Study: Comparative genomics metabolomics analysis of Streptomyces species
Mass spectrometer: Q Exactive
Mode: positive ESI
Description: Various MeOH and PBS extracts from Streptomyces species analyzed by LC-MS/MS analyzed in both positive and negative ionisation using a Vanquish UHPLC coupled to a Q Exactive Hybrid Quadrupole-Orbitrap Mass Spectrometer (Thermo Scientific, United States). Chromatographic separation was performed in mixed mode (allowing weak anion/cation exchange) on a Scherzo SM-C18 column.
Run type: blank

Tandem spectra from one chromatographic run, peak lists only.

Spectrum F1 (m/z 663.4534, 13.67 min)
#m/z  Intensity
147.1170  5
251.0471  10
327.0383  4
327.0777  92
383.1405  60
439.2030  76
495.2658  100
551.3286  72
607.3912  49
663.4495  19

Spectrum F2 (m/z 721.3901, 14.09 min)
#m/z  Intensity
103.0134  61
157.0602  13
227.1022  10
415.2451  7
422.2059  6
463.2051  7
481.2166  42
539.1780  6
539.2594  100
721.3834  59

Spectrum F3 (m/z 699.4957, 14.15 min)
#m/z  Intensity
105.0703  48
106.0736  11
423.2510  7
467.2405  10
485.2507  18
517.2750  19
535.3397  7
597.3403  10
649.3711  18
667.3817  100

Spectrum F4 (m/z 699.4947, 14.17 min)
#m/z  Intensity
105.0702  46
106.0735  10
423.2506  7
467.2411  9
485.2507  20
517.2759  21
535.3385  6
597.3399  10
649.3708  19
667.3815  100

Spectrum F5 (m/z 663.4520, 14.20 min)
#m/z  Intensity
81.0705  5
147.1166  7
251.0466  9
327.0780  92
383.1406  55
439.2032  76
495.2656  100
551.3284  84
607.3906  60
663.4557  11

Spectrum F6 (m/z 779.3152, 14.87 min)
#m/z  Intensity
95.0861  4
159.0914  7
182.0814  9
210.1279  5
225.1385  6
366.1793  14
371.1363  13
388.1631  100
414.1419  62
779.3129  11

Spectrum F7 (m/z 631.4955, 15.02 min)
#m/z  Intensity
170.0366  3
226.0988  6
250.0625  20
282.1614  4
306.1251  41
362.1877  37
418.2503  51
474.3128  100
530.3754  67
586.4381  84

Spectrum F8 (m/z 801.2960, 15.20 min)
#m/z  Intensity
123.0424  3
251.1200  3
371.1355  3
388.1630  23
410.0896  5
410.1447  100
414.1419  7
436.1189  12
706.6777  3
801.2929  4

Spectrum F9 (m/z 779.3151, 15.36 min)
#m/z  Intensity
159.0920  10
169.1209  7
366.1804  16
367.1858  14
371.1362  12
372.1384  9
388.1629  100
389.1661  95
414.1431  66
415.1458  85

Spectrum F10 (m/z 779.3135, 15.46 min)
#m/z  Intensity
159.0923  11
182.0821  10
210.1292  3
225.1394  6
229.0703  4
366.1801  16
371.1353  17
388.1629  100
414.1426  72
779.3126  9

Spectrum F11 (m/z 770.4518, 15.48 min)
#m/z  Intensity
90.9772  60
158.9641  43
226.9515  46
259.0917  6
260.0951  2
294.9390  2
362.9261  9
430.9137  5
657.4366  4
770.4501  100

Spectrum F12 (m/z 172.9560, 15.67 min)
#m/z  Intensity
90.9038  16
97.0082  5
99.0037  23
122.0195  92
131.9298  6
132.0037  15
145.0353  4
149.9404  30
149.9795  5
150.0142  100
